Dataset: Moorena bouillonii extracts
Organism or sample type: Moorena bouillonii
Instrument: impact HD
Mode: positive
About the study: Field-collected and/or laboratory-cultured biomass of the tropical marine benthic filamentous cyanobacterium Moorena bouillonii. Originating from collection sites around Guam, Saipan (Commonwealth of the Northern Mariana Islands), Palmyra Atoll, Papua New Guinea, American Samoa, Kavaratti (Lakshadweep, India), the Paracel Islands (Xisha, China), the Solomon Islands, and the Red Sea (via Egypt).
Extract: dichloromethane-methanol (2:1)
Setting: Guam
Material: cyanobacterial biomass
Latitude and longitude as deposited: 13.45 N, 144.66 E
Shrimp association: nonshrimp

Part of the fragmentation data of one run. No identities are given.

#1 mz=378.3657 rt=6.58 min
	97.0736/3.0
	110.0330/2.5
	124.0486/2.4
	125.0693/2.4
	154.0987/2.1
	159.0942/2.0
	178.1049/2.3
	180.1189/6.5
	184.1107/3.1
	193.9860/1.9
	194.1373/2.6
	296.2844/9.0
	298.2997/35.6
	299.3022/6.2
	306.2739/2.5
	308.2845/10.1
	376.3503/15.9
	378.3662/100.0

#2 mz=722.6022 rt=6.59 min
	104.0335/7.3
	105.0416/14.0
	106.0448/1.3
	117.0426/1.8
	259.0995/2.0
	600.5272/5.6
	601.5297/3.3
	602.5264/2.0
	719.4740/1.5
	719.5144/1.4
	719.5701/1.6
	719.6638/2.3
	719.7252/1.6
	720.5227/1.7
	720.5930/2.7
	720.6591/2.1
	720.7344/1.2
	722.6023/100.0

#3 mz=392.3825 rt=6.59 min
	83.0542/9.4
	95.0547/5.1
	97.0718/13.3
	109.0735/6.0
	111.0882/4.6
	121.0748/5.6
	128.0825/5.6
	135.0911/6.6
	139.0860/4.4
	149.0009/7.7
	149.1105/7.8
	253.1435/5.5
	268.1674/13.2
	293.2745/6.1
	310.3003/11.7
	312.3153/86.4
	313.3217/7.0
	392.3823/100.0

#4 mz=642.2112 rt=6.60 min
	223.0474/16.8
	225.0284/14.2
	237.0641/85.7
	238.0652/18.1
	281.0408/12.2
	283.2507/27.2
	284.9971/39.0
	299.0509/39.8
	300.0533/11.9
	355.0608/100.0
	356.0635/33.7
	357.0602/13.8
	359.0214/20.3
	371.0955/18.1
	639.4475/26.8
	640.4446/23.8
	640.5840/11.6
	640.6439/13.8

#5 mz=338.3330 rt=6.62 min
	81.0382/6.2
	83.0539/6.0
	88.0441/6.1
	95.0555/4.7
	97.0724/10.1
	102.0631/5.2
	114.0652/4.7
	121.0761/4.7
	130.0992/4.8
	135.0928/8.9
	149.1108/5.7
	167.9725/100.0
	168.9754/8.7
	169.9685/16.0
	256.2503/50.6
	257.2519/6.3
	321.3065/5.4
	338.3341/8.7

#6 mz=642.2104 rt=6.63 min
	223.0471/23.2
	225.0288/14.2
	237.0646/81.2
	238.0636/22.1
	283.2515/30.4
	284.9987/36.6
	285.9972/13.4
	299.0524/44.0
	300.0496/17.1
	355.0618/100.0
	356.0636/41.7
	357.0593/22.5
	359.0190/31.5
	371.0925/15.6
	639.4398/50.2
	640.4415/39.0
	640.5876/16.8
	640.6423/22.4

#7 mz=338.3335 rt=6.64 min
	83.0550/4.4
	93.0397/4.2
	95.0562/4.3
	97.0365/6.1
	97.0720/7.0
	100.0464/6.8
	105.0428/4.7
	107.0581/4.9
	121.0758/6.8
	135.0942/5.5
	149.1096/8.7
	167.9725/100.0
	168.9756/8.1
	169.9692/6.5
	256.2504/45.5
	257.2553/7.6
	296.3210/4.1
	338.3327/13.9

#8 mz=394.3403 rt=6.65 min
	134.0722/11.9
	135.0754/1.5
	268.1678/1.2
	269.1746/0.6
	312.3157/6.5
	313.3178/1.7
	322.2440/2.2
	323.2522/3.0
	324.2564/1.0
	392.3843/1.3
	394.3403/100.0

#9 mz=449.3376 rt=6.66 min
	154.1001/16.4
	171.0595/40.4
	187.0567/100.0
	188.0598/17.9
	197.0802/19.5
	199.0577/17.6
	211.0576/22.9
	211.0957/19.7
	213.0744/19.1
	221.0820/21.1
	225.0757/63.7
	225.1110/20.3
	235.0986/22.1
	238.0846/17.4
	239.0920/21.0
	253.1080/43.9
	447.4599/19.1
	449.3344/27.8

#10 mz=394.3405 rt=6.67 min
	134.0719/15.9
	135.0749/1.7
	268.1681/0.7
	312.3160/2.9
	313.3198/0.6
	322.2441/2.3
	323.2518/2.7
	324.2543/0.8
	355.2429/0.5
	394.3406/100.0

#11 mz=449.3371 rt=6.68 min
	161.0387/19.6
	171.0609/26.6
	187.0568/100.0
	197.0754/16.1
	199.0576/33.9
	211.0593/26.1
	211.0966/28.6
	213.0754/21.0
	221.0808/25.6
	223.0941/16.6
	225.0740/52.1
	225.1118/21.0
	227.0903/15.8
	235.0969/35.8
	238.0838/18.6
	239.0907/31.9
	253.1080/41.3
	449.3360/16.8

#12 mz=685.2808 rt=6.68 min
	168.0368/10.5
	225.1125/14.6
	311.2835/16.5
	330.3066/10.7
	406.3165/16.7
	565.2010/15.2
	600.5268/22.2
	607.2477/43.1
	608.2523/19.0
	609.2457/17.0
	618.5382/12.9
	625.2206/11.6
	635.2431/18.6
	667.2693/100.0
	668.2721/45.4
	669.2662/38.9
	670.2637/11.1
	685.2803/23.5

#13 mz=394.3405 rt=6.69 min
	134.0720/14.8
	135.0753/1.5
	322.2438/1.9
	323.2504/3.2
	324.2547/0.6
	394.3405/100.0

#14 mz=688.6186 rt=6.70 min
	169.0445/1.9
	225.1124/1.9
	406.3199/1.7
	600.5274/3.6
	602.5259/1.6
	607.2467/3.6
	608.2494/2.1
	609.2455/2.1
	618.5367/2.5
	633.3062/1.7
	667.2683/6.8
	668.2718/5.7
	669.2697/5.2
	670.2724/2.0
	685.6719/1.9
	686.6064/2.2
	686.6660/1.7
	688.6179/100.0

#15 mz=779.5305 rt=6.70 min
	243.0718/1.6
	311.2483/3.7
	312.2521/2.4
	495.2900/66.3
	496.2929/15.7
	497.2936/3.9
	775.7217/2.0
	776.7258/3.4
	777.7324/4.2
	779.5314/100.0

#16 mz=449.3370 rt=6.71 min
	171.0587/37.0
	187.0560/100.0
	197.0784/19.4
	199.0569/22.3
	207.1009/20.3
	209.0782/17.1
	211.0585/26.3
	211.0934/16.4
	213.0740/18.9
	221.0786/20.8
	223.0968/18.4
	225.0742/58.5
	226.0786/18.8
	235.0953/26.2
	239.0908/23.8
	249.1131/15.3
	253.1091/45.3
	449.3364/16.3

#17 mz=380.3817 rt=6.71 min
	97.0350/2.7
	102.0634/2.7
	109.0376/3.1
	298.2996/100.0
	299.3033/20.1
	300.3085/2.3
	378.3628/3.8
	380.3820/29.4

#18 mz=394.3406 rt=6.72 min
	134.0720/15.2
	135.0753/1.3
	322.2428/2.1
	323.2507/3.0
	324.2534/0.7
	394.3405/100.0

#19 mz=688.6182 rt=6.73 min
	169.0447/1.9
	225.1117/1.5
	330.3062/1.5
	406.3183/1.9
	573.2842/2.4
	600.5273/3.7
	601.5319/1.9
	602.5263/2.0
	607.2470/1.7
	608.2499/1.3
	618.5361/2.4
	633.3081/2.9
	667.2695/2.5
	668.2726/2.5
	669.2673/2.0
	685.6682/1.7
	686.6124/1.6
	688.6180/100.0

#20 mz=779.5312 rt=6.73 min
	311.2488/3.8
	312.2516/1.8
	355.0642/2.4
	473.3061/1.2
	495.2903/60.4
	496.2927/16.3
	497.2960/2.7
	776.7249/2.1
	777.7311/1.7
	779.5308/100.0

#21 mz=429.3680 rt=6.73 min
	109.0742/2.9
	137.0713/5.7
	149.0727/10.1
	159.0954/4.7
	163.0907/17.4
	165.0696/100.0
	166.0743/9.1
	173.0761/3.1
	173.1100/4.0
	175.0914/3.8
	177.0708/15.7
	187.0927/3.5
	191.0878/19.0
	201.1099/3.8
	205.1041/14.7
	219.1214/8.5
	233.1372/5.0
	429.3672/10.7

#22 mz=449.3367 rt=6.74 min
	83.0536/13.6
	171.0588/18.6
	187.0560/100.0
	193.0829/14.7
	197.0775/31.0
	199.0589/23.9
	211.0579/26.6
	211.0924/15.8
	213.0764/20.3
	221.0804/22.4
	225.0751/42.8
	227.0896/13.7
	235.0966/24.1
	238.0843/22.5
	239.0926/15.5
	253.1095/25.0
	447.3492/16.1
	447.4649/19.1

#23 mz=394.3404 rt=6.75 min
	134.0719/14.9
	135.0752/1.3
	322.2426/2.1
	323.2509/3.5
	324.2550/0.7
	394.3405/100.0

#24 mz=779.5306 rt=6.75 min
	311.2481/3.9
	312.2528/1.8
	355.0636/2.1
	495.2902/63.4
	496.2938/15.8
	497.2960/3.8
	776.7299/1.4
	779.5306/100.0

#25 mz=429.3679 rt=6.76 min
	135.0567/3.3
	137.0718/4.7
	149.0729/12.7
	163.0900/17.0
	165.0698/100.0
	166.0727/9.9
	175.0914/5.1
	177.0709/15.7
	177.1073/3.1
	187.0935/3.8
	189.1068/3.1
	191.0884/16.7
	201.1100/3.6
	205.1055/14.5
	219.1217/7.5
	233.1371/5.0
	275.1893/3.1
	429.3671/10.0

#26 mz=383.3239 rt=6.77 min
	69.0364/2.7
	88.0438/2.6
	97.0357/14.1
	102.0639/2.7
	109.0372/14.8
	111.0900/4.4
	123.0162/2.3
	135.0916/2.8
	161.1121/3.6
	253.1745/2.3
	255.1958/2.4
	298.2994/100.0
	299.3025/60.2
	300.3059/4.4
	380.3809/13.0
	381.3052/3.8
	381.3842/17.4
	383.3235/8.2

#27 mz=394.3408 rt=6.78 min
	134.0720/16.7
	135.0751/1.7
	322.2435/2.5
	323.2504/3.6
	324.2540/0.7
	394.3405/100.0

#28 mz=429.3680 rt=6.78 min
	135.0553/2.9
	137.0721/5.6
	149.0737/10.8
	163.0905/16.4
	164.0939/3.1
	165.0698/100.0
	166.0734/10.2
	175.0913/5.3
	177.0711/19.4
	177.1073/2.7
	187.0928/3.5
	191.0883/15.9
	192.0906/2.7
	201.1096/4.1
	205.1047/14.5
	219.1218/6.8
	233.1378/4.9
	429.3669/12.2

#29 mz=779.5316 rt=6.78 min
	223.0480/2.0
	284.9993/1.3
	299.0511/2.7
	311.2464/3.3
	312.2514/1.6
	355.0616/5.1
	356.0619/2.5
	357.0608/1.4
	359.0194/2.0
	371.0942/2.0
	495.2903/61.0
	496.2938/17.3
	497.2965/3.6
	775.7302/1.3
	776.7315/2.0
	777.7210/1.3
	779.5305/100.0

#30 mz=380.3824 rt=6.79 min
	69.0362/2.3
	81.0385/2.7
	97.0346/10.5
	109.0371/8.6
	109.0729/2.3
	111.0902/2.8
	128.0798/3.8
	166.0999/6.5
	184.1131/4.3
	213.9654/2.3
	247.2306/2.6
	271.1935/2.2
	284.2834/2.1
	298.2989/100.0
	299.3030/19.0
	321.1581/3.0
	378.3639/10.1
	380.3811/31.7
